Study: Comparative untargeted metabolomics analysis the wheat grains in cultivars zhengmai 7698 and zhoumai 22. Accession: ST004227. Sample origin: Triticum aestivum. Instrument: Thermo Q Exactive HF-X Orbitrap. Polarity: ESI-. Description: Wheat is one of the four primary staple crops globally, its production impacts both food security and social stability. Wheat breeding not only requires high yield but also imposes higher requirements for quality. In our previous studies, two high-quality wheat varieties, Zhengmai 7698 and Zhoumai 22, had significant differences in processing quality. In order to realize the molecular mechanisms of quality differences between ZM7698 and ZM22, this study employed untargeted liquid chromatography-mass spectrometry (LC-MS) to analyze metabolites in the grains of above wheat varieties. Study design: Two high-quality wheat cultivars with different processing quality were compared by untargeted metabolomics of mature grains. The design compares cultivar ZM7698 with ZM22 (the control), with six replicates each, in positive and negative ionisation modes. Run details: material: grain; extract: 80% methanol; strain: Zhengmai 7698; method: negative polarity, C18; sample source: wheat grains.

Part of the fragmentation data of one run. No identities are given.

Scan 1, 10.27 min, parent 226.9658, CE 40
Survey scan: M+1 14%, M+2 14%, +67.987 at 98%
m/z 207.0084 / 45; 206.9883 / 68; 181.0724 / 35; 178.9944 / 71; 163.0001 / 65; 158.9777 / 999; 157.9107 / 29; 152.9963 / 39; 142.9935 / 102; 130.9826 / 866; 114.9875 / 191; 102.9887 / 112; 92.9952 / 29; 86.9936 / 82; 86.9880 / 29; 70.9983 / 48.

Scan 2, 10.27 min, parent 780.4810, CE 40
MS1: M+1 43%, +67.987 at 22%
m/z 620.9675 / 244; 519.1431 / 234; 497.8804 / 229; 300.9972 / 999; 124.0013 / 203; 120.9989 / 250; 119.9502 / 203.

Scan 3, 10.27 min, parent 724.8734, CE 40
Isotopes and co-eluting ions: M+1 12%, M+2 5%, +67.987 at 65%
m/z 711.3063 / 439; 443.8744 / 192; 443.0395 / 207; 387.4372 / 217; 316.9499 / 353; 301.0176 / 428; 300.9763 / 899; 142.1822 / 177; 112.9845 / 999; 67.9825 / 199.

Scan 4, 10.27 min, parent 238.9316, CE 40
m/z 223.0280 / 999; 216.1030 / 97; 216.0761 / 39; 190.9941 / 30; 149.0108 / 37; 112.9858 / 40; 102.9557 / 640; 91.0218 / 51; 74.9904 / 58.

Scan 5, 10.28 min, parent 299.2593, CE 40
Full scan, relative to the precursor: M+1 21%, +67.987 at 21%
m/z 299.2594 / 999; 282.9936 / 68; 282.9675 / 16; 281.2526 / 22; 278.9912 / 39; 266.9654 / 26; 259.0045 / 16; 253.2538 / 481; 251.2407 / 20; 238.9952 / 31; 232.9874 / 20; 225.2233 / 17; 150.9893 / 23; 94.9244 / 22; 79.9564 / 36; 53.9520 / 11.

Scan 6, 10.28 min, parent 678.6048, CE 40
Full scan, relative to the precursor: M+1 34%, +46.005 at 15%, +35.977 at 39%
m/z 678.6077 / 870; 533.3484 / 175; 335.3370 / 268; 301.0049 / 999; 232.8959 / 173; 80.8951 / 163; 77.0783 / 143.

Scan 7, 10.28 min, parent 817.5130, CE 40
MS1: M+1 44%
m/z 710.4214 / 280; 710.3004 / 384; 612.5926 / 187; 519.8329 / 189; 301.0138 / 863; 300.9702 / 999; 158.8618 / 206; 149.0309 / 204; 137.8729 / 187; 80.9646 / 362.

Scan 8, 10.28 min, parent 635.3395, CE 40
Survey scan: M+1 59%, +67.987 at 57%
m/z 456.5284 / 683; 345.8026 / 634; 301.0027 / 999; 300.9463 / 591; 255.2345 / 742; 189.7721 / 606; 112.9852 / 937.

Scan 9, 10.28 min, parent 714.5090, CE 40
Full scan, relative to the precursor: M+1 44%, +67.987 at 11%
m/z 714.5083 / 540; 458.2694 / 37; 300.9955 / 27; 255.2330 / 999; 255.2017 / 32; 152.9951 / 344; 96.9686 / 33; 78.9579 / 322.

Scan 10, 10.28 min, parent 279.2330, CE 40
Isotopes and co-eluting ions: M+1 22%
m/z 279.2331 / 999; 259.0045 / 7; 238.9965 / 10; 218.9902 / 7.

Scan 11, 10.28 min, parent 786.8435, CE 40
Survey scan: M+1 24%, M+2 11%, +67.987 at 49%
m/z 710.2748 / 188; 300.9973 / 999; 226.0662 / 110; 80.1021 / 96.

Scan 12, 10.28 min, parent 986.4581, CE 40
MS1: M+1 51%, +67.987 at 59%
m/z 714.5217 / 448; 340.9907 / 217; 300.9971 / 999; 203.1988 / 173.

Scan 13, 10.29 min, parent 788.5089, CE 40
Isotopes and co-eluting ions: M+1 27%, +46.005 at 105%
m/z 710.9203 / 380; 568.2145 / 252; 311.9930 / 195; 301.0069 / 999; 300.9650 / 387; 279.2367 / 270; 272.2370 / 238; 152.9964 / 257; 83.8764 / 209; 78.9586 / 366.

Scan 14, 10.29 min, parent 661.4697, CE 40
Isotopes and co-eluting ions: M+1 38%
m/z 661.4644 / 999; 631.6548 / 130; 587.4409 / 190; 549.3957 / 128; 300.9867 / 627; 175.0410 / 268; 161.0260 / 154; 160.0182 / 181; 133.0296 / 196.

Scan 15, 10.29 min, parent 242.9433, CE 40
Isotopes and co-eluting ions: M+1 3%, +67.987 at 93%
m/z 174.9554 / 999; 174.9318 / 30; 160.9764 / 33; 146.9602 / 732; 118.9652 / 153.

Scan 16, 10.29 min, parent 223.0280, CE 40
m/z 223.0281 / 999; 206.9966 / 36; 202.9940 / 14; 182.9894 / 11; 179.1091 / 6; 154.9955 / 8; 149.0087 / 77; 116.9958 / 11; 112.9857 / 9; 93.0002 / 22; 74.9896 / 80.

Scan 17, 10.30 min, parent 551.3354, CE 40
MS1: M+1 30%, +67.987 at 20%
m/z 551.3372 / 607; 409.2421 / 115; 391.2280 / 181; 300.9919 / 835; 279.2369 / 121; 255.2329 / 999; 159.1019 / 541; 152.9952 / 446; 127.0215 / 84; 112.9855 / 187; 78.9578 / 525.

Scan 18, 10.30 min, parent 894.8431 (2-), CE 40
m/z 889.0977 / 215; 829.4186 / 202; 710.3356 / 201; 710.2195 / 281; 506.2149 / 185; 354.3882 / 191; 303.5173 / 168; 300.9790 / 999; 297.3715 / 156; 287.0545 / 205; 255.6616 / 165; 205.4542 / 168.

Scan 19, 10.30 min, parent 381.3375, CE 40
m/z 381.3432 / 999; 363.3339 / 119; 360.9970 / 45; 335.3364 / 89; 300.9853 / 67; 266.0714 / 43; 214.8656 / 57; 214.8288 / 203; 214.7919 / 48; 176.9603 / 63; 174.9578 / 108; 168.8951 / 41; 146.9620 / 66; 96.9596 / 88; 75.0082 / 61.

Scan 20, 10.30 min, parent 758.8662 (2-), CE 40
m/z 1515.5623 / 133; 709.6413 / 261; 598.0508 / 143; 552.9475 / 128; 514.1235 / 121; 309.9094 / 124; 300.9874 / 999; 279.2347 / 137; 152.9934 / 136; 136.6672 / 109; 120.0629 / 113; 108.9262 / 115.

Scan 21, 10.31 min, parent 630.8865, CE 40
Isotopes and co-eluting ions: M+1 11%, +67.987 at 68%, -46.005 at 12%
m/z 449.4073 / 134; 300.9930 / 999; 259.0783 / 136; 150.1314 / 107; 112.9855 / 142; 59.0444 / 116.

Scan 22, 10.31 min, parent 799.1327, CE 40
m/z 777.2135 / 288; 775.4695 / 307; 479.9579 / 368; 301.0088 / 999; 300.9669 / 644; 279.2363 / 383.

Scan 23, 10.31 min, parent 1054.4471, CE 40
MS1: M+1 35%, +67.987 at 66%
m/z 300.9778 / 270; 213.8924 / 999; 213.8678 / 133; 140.1473 / 61.

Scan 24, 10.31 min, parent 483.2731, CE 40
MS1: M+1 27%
m/z 483.2726 / 820; 301.0109 / 104; 300.9792 / 133; 300.9575 / 77; 279.2362 / 168; 255.2333 / 999; 213.9576 / 108; 213.9250 / 146; 213.8874 / 536; 213.8479 / 310; 152.9967 / 352; 112.9852 / 212; 84.0377 / 80; 74.0779 / 78.

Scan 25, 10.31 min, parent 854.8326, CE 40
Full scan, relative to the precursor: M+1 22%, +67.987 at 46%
m/z 658.4089 / 60; 441.1535 / 62; 300.9746 / 186; 213.9309 / 999; 213.9062 / 97; 128.0768 / 56.

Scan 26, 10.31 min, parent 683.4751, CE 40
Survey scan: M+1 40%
m/z 525.4088 / 350; 300.9759 / 999; 132.9731 / 345; 87.9865 / 279.

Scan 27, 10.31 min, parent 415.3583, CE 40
m/z 415.3604 / 999; 373.3488 / 30; 347.2202 / 34; 346.1777 / 35; 307.9966 / 28; 300.9901 / 264; 279.2343 / 142; 244.2363 / 26; 152.9955 / 33; 125.0789 / 27; 112.9858 / 36; 51.0268 / 25.

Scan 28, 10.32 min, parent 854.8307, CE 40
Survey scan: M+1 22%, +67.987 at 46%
m/z 710.1629 / 545; 628.0045 / 175; 301.0039 / 999; 196.9752 / 165; 69.9056 / 181.

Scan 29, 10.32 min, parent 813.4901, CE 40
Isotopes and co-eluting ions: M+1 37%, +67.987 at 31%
m/z 425.7842 / 78; 300.9944 / 335; 279.2369 / 88; 263.8546 / 79; 213.9969 / 999; 213.9719 / 196; 61.0480 / 70.

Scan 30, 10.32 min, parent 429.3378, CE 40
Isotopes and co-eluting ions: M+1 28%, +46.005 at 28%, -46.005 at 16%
m/z 429.3377 / 999; 397.7481 / 60; 357.3211 / 59; 301.0146 / 231; 300.9719 / 343; 225.0014 / 66; 157.0130 / 335; 112.9855 / 100; 109.9693 / 53; 89.0232 / 304.

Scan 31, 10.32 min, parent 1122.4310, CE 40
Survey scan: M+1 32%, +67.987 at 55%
m/z 390.1460 / 191; 305.3727 / 225; 301.0341 / 384; 300.9767 / 999; 300.9134 / 283; 79.0380 / 210.

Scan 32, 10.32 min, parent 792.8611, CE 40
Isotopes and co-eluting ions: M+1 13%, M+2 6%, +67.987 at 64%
m/z 458.8856 / 97; 300.9860 / 438; 285.1303 / 130; 255.2918 / 118; 255.2357 / 214; 247.0721 / 109; 236.1274 / 101; 214.1811 / 635; 214.1551 / 999; 126.0561 / 102.

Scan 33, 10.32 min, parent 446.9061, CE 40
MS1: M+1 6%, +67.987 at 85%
m/z 310.9369 / 57; 300.9961 / 106; 242.9435 / 422; 225.0103 / 29; 199.1707 / 30; 174.9554 / 999; 146.9603 / 380; 118.9662 / 28.

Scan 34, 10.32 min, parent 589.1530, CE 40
m/z 385.1902 / 51; 384.9345 / 38; 316.9478 / 285; 301.0075 / 38; 248.9604 / 547; 180.9723 / 204; 174.9553 / 47; 146.9618 / 24; 112.9845 / 999.

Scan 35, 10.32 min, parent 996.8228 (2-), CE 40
m/z 1878.8481 / 81; 453.9309 / 70; 444.8298 / 74; 350.2294 / 73; 300.9966 / 269; 213.9414 / 103; 213.9163 / 999.

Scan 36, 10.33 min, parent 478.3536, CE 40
m/z 458.0034 / 92; 432.3976 / 180; 415.2936 / 96; 358.8492 / 101; 300.9984 / 640; 256.0604 / 82; 184.0634 / 155; 171.0090 / 88; 166.0502 / 999; 158.9423 / 81; 152.9967 / 80; 146.1720 / 85; 124.0396 / 147; 112.0407 / 232; 78.9583 / 110; 76.9401 / 85.

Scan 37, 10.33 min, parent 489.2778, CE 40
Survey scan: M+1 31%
m/z 489.2839 / 93; 301.0005 / 26; 284.9358 / 26; 283.1106 / 999; 283.0775 / 30; 267.0843 / 39; 148.9576 / 29.

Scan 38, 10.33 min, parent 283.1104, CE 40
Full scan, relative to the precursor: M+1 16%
m/z 283.1106 / 999; 268.0893 / 16; 267.0793 / 104; 253.0693 / 8; 243.8848 / 7; 235.0018 / 10; 216.9913 / 13; 214.9945 / 12; 208.0280 / 7; 166.9936 / 8; 116.9952 / 7; 63.9399 / 7.

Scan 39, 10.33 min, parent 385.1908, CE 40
m/z 385.1913 / 293; 355.1807 / 45; 300.9860 / 35; 248.9605 / 135; 180.9725 / 158; 146.9604 / 23; 118.9649 / 23; 112.9845 / 999.

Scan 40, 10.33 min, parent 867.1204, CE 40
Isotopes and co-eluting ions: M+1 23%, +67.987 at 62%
m/z 710.4255 / 652; 601.7328 / 224; 316.8550 / 239; 301.0117 / 999; 300.9687 / 898; 218.9471 / 243; 112.9857 / 200.
